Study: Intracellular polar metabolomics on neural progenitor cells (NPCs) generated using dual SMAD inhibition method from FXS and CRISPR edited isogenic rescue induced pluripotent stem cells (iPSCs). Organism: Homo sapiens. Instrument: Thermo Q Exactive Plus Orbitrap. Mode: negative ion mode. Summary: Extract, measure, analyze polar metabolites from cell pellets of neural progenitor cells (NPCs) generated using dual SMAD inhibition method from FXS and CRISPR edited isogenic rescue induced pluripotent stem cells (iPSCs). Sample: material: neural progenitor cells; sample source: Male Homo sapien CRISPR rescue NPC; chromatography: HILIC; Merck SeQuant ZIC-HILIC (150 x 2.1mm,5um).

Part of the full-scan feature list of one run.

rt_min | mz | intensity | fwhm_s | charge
7.76 | 102.018 | 1.2e5 | 20 | -
7.76 | 169.061 | 9.8e4 | 6 | -
7.76 | 193.035 | 9.6e4 | 10 | -
7.76 | 176.082 | 9.4e4 | 7 | -
7.76 | 172.829 | 9.4e4 | 9 | -
7.76 | 164.071 | 9.1e4 | 19 | -
7.76 | 220.083 | 8.8e4 | 3 | -
7.76 | 155.045 | 8.7e4 | 9 | -
7.76 | 234.099 | 8.3e4 | 10 | -
7.78 | 71.012 | 8.1e5 | 11 | -
7.78 | 99.007 | 6.8e5 | 50 | -
7.78 | 295.055 | 9.7e4 | 6 | 1
7.81 | 347.075 | 5.9e5 | 14 | -
7.81 | 141.018 | 5.6e5 | 51 | -
7.81 | 211.001 | 4.1e5 | 13 | -
7.81 | 293.010 | 3.9e5 | 21 | -
7.81 | 295.007 | 1.5e5 | 20 | -
7.81 | 255.822 | 3.1e5 | 6 | -
7.81 | 259.816 | 1.4e5 | 5 | -
7.83 | 74.023 | 8.6e5 | 19 | -
7.83 | 88.039 | 6.9e5 | 11 | -
7.83 | 257.819 | 2.9e5 | 5 | -
7.83 | 176.009 | 2.1e5 | 7 | -
7.83 | 143.070 | 1.1e5 | 7 | -
7.83 | 208.061 | 9.4e4 | 11 | -
7.83 | 349.072 | 1.7e5 | 18 | 1
7.85 | 364.889 | 2.0e5 | 15 | -
7.85 | 72.008 | 1.6e5 | 17 | -
7.86 | 664.119 | 2.7e5 | 11 | 1
7.86 | 259.091 | 1.5e5 | 6 | 1
7.88 | 109.003 | 2.3e5 | 58 | -
7.88 | 167.034 | 1.2e5 | 41 | -
7.88 | 148.014 | 1.1e5 | 24 | -
7.88 | 191.056 | 1.0e5 | 7 | -
7.88 | 157.086 | 9.6e4 | 16 | -
7.88 | 182.046 | 9.0e4 | 6 | -
7.88 | 165.077 | 8.7e4 | 11 | -
7.90 | 292.016 | 3.0e5 | 10 | -
7.90 | 116.024 | 2.1e5 | 7 | -
7.90 | 108.038 | 1.8e5 | 7 | -
7.90 | 138.066 | 1.6e5 | 11 | -
7.90 | 89.013 | 1.6e5 | 7 | -
7.90 | 166.061 | 1.4e5 | 7 | -
7.90 | 161.082 | 1.3e5 | 6 | -
7.90 | 162.077 | 8.9e4 | 13 | -
7.90 | 185.045 | 8.5e4 | 9 | -
7.90 | 298.114 | 5.0e5 | 11 | 1
7.92 | 94.028 | 8.0e5 | 65 | -
7.92 | 165.039 | 6.1e5 | 14 | -
7.92 | 146.071 | 2.8e5 | 14 | -
7.92 | 135.055 | 2.5e5 | 20 | -
7.92 | 147.055 | 2.3e5 | 95 | -
7.92 | 130.086 | 2.0e5 | 57 | -
7.92 | 120.019 | 1.9e5 | 6 | -
7.92 | 137.023 | 1.5e5 | 64 | -
7.92 | 177.040 | 1.5e5 | 14 | -
7.92 | 200.093 | 1.4e5 | 6 | -
7.92 | 134.071 | 1.4e5 | 11 | -
7.92 | 116.070 | 1.4e5 | 26 | -
7.92 | 205.072 | 1.3e5 | 9 | -
7.92 | 96.055 | 1.3e5 | 11 | -
7.92 | 203.093 | 1.3e5 | 9 | -
7.92 | 93.044 | 1.2e5 | 16 | -
7.92 | 118.003 | 1.1e5 | 9 | -
7.92 | 171.102 | 1.1e5 | 21 | -
7.92 | 164.082 | 1.0e5 | 6 | -
7.92 | 149.035 | 9.9e4 | 7 | -
7.92 | 81.033 | 9.9e4 | 24 | -
7.92 | 78.958 | 9.8e4 | 19 | -
7.92 | 111.044 | 9.8e4 | 9 | -
7.92 | 245.043 | 9.5e4 | 11 | -
7.92 | 142.040 | 9.4e4 | 6 | -
7.92 | 162.030 | 9.1e4 | 9 | -
7.92 | 153.030 | 8.9e4 | 10 | -
7.92 | 110.071 | 8.4e4 | 6 | -
7.93 | 479.118 | 9.7e4 | 16 | 1
7.95 | 97.028 | 8.4e5 | 81 | -
7.95 | 152.034 | 1.6e5 | 80 | -
7.95 | 171.005 | 1.6e5 | 13 | -
7.95 | 170.081 | 1.3e5 | 33 | -
7.95 | 122.060 | 1.3e5 | 21 | -
7.95 | 152.071 | 1.2e5 | 17 | -
7.95 | 177.066 | 1.1e5 | 23 | -
7.95 | 157.030 | 9.9e4 | 10 | -
7.95 | 139.003 | 9.8e4 | 17 | -
7.95 | 153.066 | 9.2e4 | 10 | -
7.95 | 112.987 | 8.7e4 | 7 | -
7.95 | 146.024 | 8.7e4 | 13 | -
7.95 | 195.077 | 8.4e4 | 24 | -
7.97 | 292.892 | 2.5e5 | 17 | -
7.97 | 155.946 | 2.3e5 | 16 | -
7.97 | 141.979 | 2.1e5 | 13 | -
7.97 | 150.055 | 1.5e5 | 54 | -
7.97 | 194.939 | 1.3e5 | 11 | -
7.97 | 239.023 | 1.1e5 | 14 | -
7.97 | 205.159 | 1.1e5 | 23 | -
7.97 | 143.070 | 9.5e4 | 16 | -
8.00 | 173.957 | 6.4e5 | 16 | 1
8.00 | 83.012 | 5.0e5 | 92 | -
8.00 | 74.992 | 3.1e5 | 27 | -
8.00 | 148.990 | 2.0e5 | 14 | -
8.00 | 135.029 | 1.9e5 | 16 | -
8.00 | 114.027 | 1.8e5 | 48 | -
8.00 | 204.066 | 1.0e5 | 19 | -
8.00 | 249.088 | 1.0e5 | 44 | -
8.00 | 188.093 | 9.5e4 | 10 | -
8.00 | 149.071 | 9.2e4 | 13 | -
8.00 | 310.902 | 2.5e5 | 21 | -
8.02 | 174.954 | 4.6e5 | 14 | -
8.02 | 118.979 | 2.2e5 | 11 | -
8.02 | 298.990 | 2.2e5 | 11 | -
8.02 | 156.943 | 1.8e5 | 13 | -
8.02 | 221.012 | 1.5e5 | 14 | -
8.02 | 178.071 | 1.0e5 | 10 | -
8.02 | 190.050 | 1.0e5 | 17 | -
8.02 | 268.104 | 9.7e4 | 7 | -
8.02 | 156.029 | 8.7e4 | 6 | -
8.02 | 154.086 | 8.7e4 | 11 | -
8.02 | 280.979 | 9.5e4 | 11 | -
8.04 | 170.996 | 4.5e5 | 47 | -
8.04 | 325.184 | 4.1e5 | 20 | -
8.04 | 134.051 | 2.5e5 | 27 | -
8.04 | 89.042 | 2.2e5 | 14 | -
8.04 | 116.927 | 2.0e5 | 21 | -
8.04 | 382.551 | 1.8e5 | 11 | -
8.04 | 135.011 | 1.2e5 | 14 | -
8.04 | 137.939 | 1.1e5 | 23 | -
8.04 | 359.120 | 1.0e5 | 9 | -
8.05 | 237.091 | 2.7e5 | 28 | -
8.05 | 239.140 | 1.9e5 | 35 | -
8.07 | 106.980 | 5.3e5 | 20 | -
8.07 | 311.169 | 4.5e5 | 24 | 1
8.07 | 95.012 | 2.5e5 | 33 | -
8.07 | 194.905 | 2.0e5 | 23 | -
8.07 | 265.148 | 2.0e5 | 18 | -
8.07 | 135.970 | 2.0e5 | 55 | -
8.07 | 166.017 | 1.7e5 | 18 | -
8.07 | 212.075 | 1.4e5 | 37 | -
8.07 | 366.109 | 1.3e5 | 12 | -
8.09 | 121.028 | 5.1e5 | 10 | -
8.09 | 367.105 | 4.7e5 | 13 | 1
8.09 | 173.045 | 4.5e5 | 14 | -
8.09 | 361.007 | 2.2e5 | 13 | -
8.09 | 110.974 | 1.9e5 | 21 | -
8.09 | 120.995 | 1.2e5 | 21 | -
8.11 | 146.058 | 6.1e5 | 6 | -
8.11 | 346.056 | 5.9e5 | 13 | 1
8.11 | 288.076 | 2.4e5 | 7 | -
8.11 | 199.061 | 2.0e5 | 33 | -
8.11 | 242.104 | 1.7e5 | 6 | -
8.11 | 187.072 | 1.5e5 | 18 | -
8.11 | 144.037 | 1.3e5 | 31 | -
8.11 | 238.108 | 1.2e5 | 43 | -
8.11 | 269.116 | 1.1e5 | 4 | -
8.11 | 218.104 | 1.1e5 | 11 | -
8.11 | 185.045 | 1.1e5 | 13 | -
8.11 | 157.013 | 1.0e5 | 14 | -
8.11 | 264.100 | 1.0e5 | 4 | -
8.11 | 188.093 | 8.5e4 | 6 | -
8.11 | 251.105 | 8.4e4 | 47 | -
8.12 | 397.004 | 4.6e5 | 21 | 1
8.12 | 378.994 | 2.3e5 | 21 | 1
8.12 | 367.081 | 1.3e5 | 9 | 1
8.12 | 385.092 | 1.1e5 | 9 | -
8.14 | 145.065 | 4.2e5 | 6 | -
8.14 | 145.054 | 3.9e5 | 7 | -
8.14 | 320.027 | 2.7e5 | 16 | 1
8.14 | 126.018 | 1.9e5 | 21 | -
8.14 | 208.985 | 1.7e5 | 38 | -
8.14 | 321.024 | 1.6e5 | 16 | -
8.14 | 137.071 | 1.3e5 | 67 | -
8.14 | 103.998 | 1.2e5 | 23 | -
8.14 | 212.056 | 9.2e4 | 14 | -
8.14 | 403.103 | 9.0e4 | 9 | -
8.14 | 356.150 | 9.0e4 | 18 | -
8.14 | 250.072 | 8.4e4 | 51 | -
8.14 | 481.165 | 1.1e5 | 16 | 1
8.16 | 281.978 | 2.7e5 | 17 | -
8.16 | 276.064 | 2.4e5 | 13 | -
8.16 | 145.004 | 2.3e5 | 7 | -
8.16 | 460.172 | 1.1e5 | 14 | -
8.16 | 195.077 | 9.3e4 | 9 | -
8.17 | 385.147 | 1.1e5 | 13 | 1
8.17 | 436.113 | 1.1e5 | 10 | -
8.18 | 121.028 | 8.0e5 | 11 | -
8.18 | 87.044 | 5.3e5 | 20 | -
8.18 | 231.098 | 4.7e5 | 13 | 1
8.18 | 457.168 | 4.5e5 | 12 | -
8.18 | 79.956 | 1.9e5 | 17 | -
8.18 | 171.138 | 1.4e5 | 60 | -
8.18 | 292.059 | 1.3e5 | 12 | -
8.18 | 205.159 | 1.3e5 | 21 | -
8.18 | 178.050 | 1.2e5 | 41 | -
8.18 | 241.012 | 1.2e5 | 13 | -
8.18 | 122.060 | 1.2e5 | 6 | -
8.18 | 307.115 | 1.1e5 | 10 | -
8.19 | 412.159 | 9.3e4 | 20 | 1
8.19 | 475.147 | 8.6e4 | 14 | 1
8.21 | 174.016 | 6.9e5 | 14 | -
8.21 | 337.089 | 1.9e5 | 10 | -
8.21 | 96.044 | 1.5e5 | 54 | -
8.21 | 99.055 | 1.4e5 | 10 | -
8.21 | 297.973 | 9.0e4 | 10 | -
8.21 | 330.980 | 9.0e4 | 11 | -
8.21 | 422.120 | 9.8e4 | 13 | 1
8.23 | 101.071 | 7.9e5 | 13 | -
8.23 | 134.036 | 3.9e5 | 7 | -
8.23 | 214.073 | 2.8e5 | 24 | -
8.23 | 459.170 | 2.8e5 | 13 | -
8.23 | 126.002 | 2.8e5 | 13 | -
8.23 | 213.089 | 2.7e5 | 8 | -
8.23 | 253.002 | 2.7e5 | 11 | -
8.23 | 134.041 | 2.6e5 | 11 | -
8.23 | 196.061 | 2.4e5 | 16 | -
8.23 | 201.077 | 2.3e5 | 7 | -
8.23 | 199.061 | 1.6e5 | 13 | -
8.23 | 201.019 | 1.5e5 | 14 | -
8.23 | 185.041 | 1.5e5 | 13 | -
8.23 | 234.991 | 1.3e5 | 9 | -
8.23 | 255.100 | 1.3e5 | 16 | -
8.23 | 229.084 | 1.3e5 | 20 | -
8.23 | 207.066 | 1.3e5 | 21 | -
8.23 | 128.047 | 1.2e5 | 6 | -
8.23 | 149.071 | 1.2e5 | 10 | -
8.23 | 73.568 | 1.1e5 | 8 | -
8.23 | 158.071 | 1.1e5 | 6 | -
8.23 | 267.100 | 1.0e5 | 13 | -
8.23 | 252.100 | 9.0e4 | 13 | -
8.26 | 134.035 | 9.1e5 | 9 | -
8.26 | 120.056 | 7.5e5 | 16 | -
8.26 | 159.067 | 7.5e5 | 7 | -
8.26 | 125.034 | 7.1e5 | 17 | -
8.26 | 82.040 | 6.1e5 | 6 | -
8.26 | 167.043 | 5.8e5 | 20 | -
8.26 | 124.050 | 5.7e5 | 7 | -
8.26 | 108.019 | 5.6e5 | 6 | -
8.26 | 150.066 | 5.4e5 | 7 | -
8.26 | 107.024 | 5.3e5 | 13 | -
8.26 | 110.035 | 4.8e5 | 7 | -
8.26 | 319.078 | 4.6e5 | 11 | 1
8.26 | 86.023 | 4.5e5 | 18 | -
8.26 | 189.077 | 4.3e5 | 13 | -
8.26 | 172.062 | 4.1e5 | 7 | -
8.26 | 160.051 | 3.9e5 | 7 | -
8.26 | 173.082 | 3.7e5 | 7 | -
8.26 | 99.019 | 3.5e5 | 6 | -
8.26 | 135.030 | 3.2e5 | 13 | -
8.26 | 190.073 | 3.1e5 | 17 | -
8.26 | 168.014 | 2.8e5 | 13 | -
8.26 | 228.089 | 2.7e5 | 5 | -
8.26 | 146.071 | 2.7e5 | 16 | -
8.26 | 146.035 | 2.7e5 | 13 | -
8.26 | 97.039 | 2.6e5 | 14 | -
8.26 | 257.078 | 2.6e5 | 9 | 1
8.26 | 166.061 | 2.6e5 | 6 | -
8.26 | 185.082 | 2.5e5 | 4 | -
8.26 | 123.019 | 2.4e5 | 10 | -
8.26 | 84.044 | 2.4e5 | 17 | -
8.26 | 164.046 | 2.4e5 | 6 | -
8.26 | 225.089 | 2.4e5 | 14 | -
8.26 | 108.055 | 2.3e5 | 11 | -
8.26 | 119.024 | 2.3e5 | 16 | -
8.26 | 116.024 | 2.3e5 | 13 | -
8.26 | 148.062 | 2.2e5 | 50 | -
8.26 | 241.083 | 2.1e5 | 14 | -
8.26 | 150.030 | 2.1e5 | 11 | -
8.26 | 120.019 | 1.7e5 | 14 | -
8.26 | 200.093 | 1.7e5 | 13 | -
8.26 | 119.060 | 1.7e5 | 6 | -
8.26 | 291.131 | 1.7e5 | 10 | 1
8.26 | 116.070 | 1.6e5 | 82 | -
8.26 | 282.029 | 1.2e5 | 8 | -
8.26 | 135.019 | 1.2e5 | 10 | -
8.26 | 127.002 | 1.2e5 | 8 | -
8.26 | 207.077 | 1.1e5 | 10 | -
8.26 | 253.084 | 1.1e5 | 27 | -
8.28 | 120.065 | 5.0e5 | 71 | -
8.28 | 205.061 | 3.0e5 | 10 | -
8.28 | 230.068 | 1.4e5 | 20 | -
8.30 | 450.129 | 4.3e5 | 10 | -
8.30 | 144.029 | 1.1e5 | 13 | -
8.30 | 197.092 | 1.0e5 | 6 | -
8.30 | 144.037 | 8.6e4 | 6 | -
8.33 | 135.030 | 2.7e5 | 7 | -
8.33 | 404.105 | 2.5e5 | 10 | 1
8.33 | 223.072 | 2.1e5 | 13 | -
8.33 | 141.066 | 1.5e5 | 105 | -
8.33 | 94.976 | 1.3e5 | 7 | -
8.33 | 149.071 | 1.0e5 | 14 | -
8.35 | 105.045 | 6.4e5 | 26 | -
8.35 | 137.034 | 5.1e5 | 60 | -
8.35 | 95.024 | 4.2e5 | 16 | -
8.35 | 162.066 | 3.9e5 | 6 | -
8.35 | 134.041 | 2.3e5 | 6 | -
8.35 | 96.008 | 2.2e5 | 33 | -
8.35 | 139.050 | 2.0e5 | 30 | -
8.35 | 111.055 | 1.9e5 | 20 | -
8.35 | 134.071 | 1.8e5 | 10 | -
8.35 | 191.056 | 1.8e5 | 17 | -
8.35 | 166.061 | 1.5e5 | 6 | -
8.35 | 212.093 | 1.4e5 | 7 | -
8.35 | 164.082 | 1.3e5 | 9 | -
8.35 | 212.056 | 1.2e5 | 17 | -
8.35 | 162.077 | 1.1e5 | 9 | -
8.35 | 238.072 | 8.9e4 | 21 | -
8.35 | 299.097 | 2.7e5 | 7 | 1
8.35 | 470.152 | 1.1e5 | 11 | 1
8.35 | 537.168 | 1.0e5 | 10 | 1
8.35 | 503.162 | 9.9e4 | 9 | 1
8.37 | 305.012 | 3.1e5 | 10 | 1
8.37 | 224.056 | 2.3e5 | 15 | -
8.37 | 136.039 | 1.4e5 | 53 | -
8.37 | 117.054 | 1.1e5 | 18 | -
8.37 | 164.071 | 1.0e5 | 17 | -
8.37 | 382.989 | 9.7e4 | 9 | -
8.37 | 100.984 | 9.2e4 | 13 | -
8.40 | 310.902 | 2.5e5 | 7 | -
8.40 | 134.052 | 2.3e5 | 9 | -
8.40 | 156.943 | 1.9e5 | 10 | -
8.40 | 163.049 | 1.7e5 | 30 | -
8.40 | 110.974 | 1.5e5 | 23 | -
8.40 | 343.114 | 1.0e5 | 14 | -
8.40 | 292.892 | 3.0e5 | 9 | -
8.40 | 233.924 | 1.9e5 | 9 | -
8.40 | 530.173 | 1.3e5 | 6 | 1
8.40 | 670.175 | 1.1e5 | 10 | 1
8.42 | 208.934 | 8.7e5 | 9 | -
8.42 | 173.957 | 7.0e5 | 10 | 1
8.42 | 144.066 | 4.7e5 | 13 | -
8.42 | 170.045 | 4.4e5 | 16 | -
8.42 | 174.954 | 4.0e5 | 10 | -
8.42 | 193.035 | 3.7e5 | 14 | -
8.42 | 286.912 | 2.5e5 | 6 | -
8.42 | 155.946 | 2.2e5 | 10 | -
8.42 | 471.105 | 2.1e5 | 10 | -
8.42 | 116.927 | 1.8e5 | 13 | -
8.42 | 103.002 | 1.4e5 | 14 | -
8.42 | 234.921 | 1.2e5 | 6 | -
8.42 | 197.092 | 1.1e5 | 13 | -
8.42 | 324.093 | 1.0e5 | 7 | -
8.42 | 148.014 | 1.0e5 | 20 | -
8.42 | 181.061 | 9.0e4 | 13 | -
8.42 | 178.072 | 8.7e4 | 6 | -
8.42 | 134.096 | 8.5e4 | 43 | -
8.43 | 231.062 | 5.9e5 | 14 | 1
8.43 | 406.903 | 2.8e5 | 16 | 1
8.43 | 412.032 | 2.3e5 | 10 | 1
8.44 | 210.931 | 3.9e5 | 10 | -
8.44 | 251.071 | 3.5e5 | 7 | 1
8.44 | 194.905 | 2.8e5 | 14 | -
8.44 | 134.041 | 2.4e5 | 6 | -
8.44 | 94.976 | 1.7e5 | 9 | -
8.44 | 288.909 | 1.3e5 | 6 | -
8.44 | 153.055 | 1.3e5 | 26 | -
8.44 | 267.093 | 1.2e5 | 16 | -
8.44 | 94.991 | 1.1e5 | 11 | -
8.44 | 204.066 | 9.0e4 | 10 | -
8.44 | 302.100 | 8.9e4 | 13 | -
8.45 | 657.112 | 1.6e5 | 12 | -
8.45 | 236.056 | 9.4e4 | 14 | -
8.47 | 74.023 | 8.8e5 | 13 | -
8.47 | 204.051 | 2.9e5 | 11 | -
8.47 | 339.200 | 2.0e5 | 14 | -
8.47 | 140.071 | 1.6e5 | 55 | -
8.47 | 137.939 | 1.3e5 | 13 | -
8.47 | 135.011 | 1.3e5 | 14 | -
8.47 | 185.111 | 9.3e4 | 18 | -
8.47 | 261.073 | 8.4e5 | 10 | 1
8.47 | 329.062 | 9.8e4 | 16 | -
8.47 | 306.048 | 8.8e4 | 14 | -
8.49 | 130.040 | 7.7e5 | 9 | -
8.49 | 134.035 | 6.9e5 | 7 | -
8.49 | 243.062 | 5.6e5 | 20 | -
8.49 | 147.067 | 4.3e5 | 16 | -
8.49 | 144.056 | 3.6e5 | 24 | -
8.49 | 108.038 | 2.6e5 | 7 | -
8.49 | 183.067 | 2.4e5 | 23 | -
8.49 | 161.082 | 2.0e5 | 9 | -
8.49 | 152.045 | 1.9e5 | 10 | -
8.49 | 295.093 | 1.8e5 | 11 | -
8.49 | 139.006 | 1.8e5 | 18 | -
8.49 | 134.071 | 1.8e5 | 7 | -
8.49 | 254.067 | 1.8e5 | 14 | -
8.49 | 297.153 | 1.8e5 | 44 | -
8.49 | 108.055 | 1.7e5 | 9 | -
8.49 | 304.061 | 1.7e5 | 12 | -
8.49 | 200.093 | 1.7e5 | 10 | -
8.49 | 123.019 | 1.6e5 | 6 | -
8.49 | 166.061 | 1.5e5 | 6 | -
8.49 | 138.030 | 1.5e5 | 7 | -
8.49 | 209.056 | 1.4e5 | 6 | -
8.49 | 158.071 | 1.4e5 | 9 | -
8.49 | 261.055 | 1.3e5 | 13 | -
8.49 | 142.040 | 1.2e5 | 6 | -
8.49 | 309.084 | 1.2e5 | 13 | -
8.49 | 222.077 | 1.1e5 | 7 | -
8.49 | 165.077 | 1.1e5 | 7 | -
8.49 | 244.048 | 1.1e5 | 11 | -
8.49 | 265.083 | 1.0e5 | 13 | -
8.49 | 156.066 | 9.9e4 | 37 | -
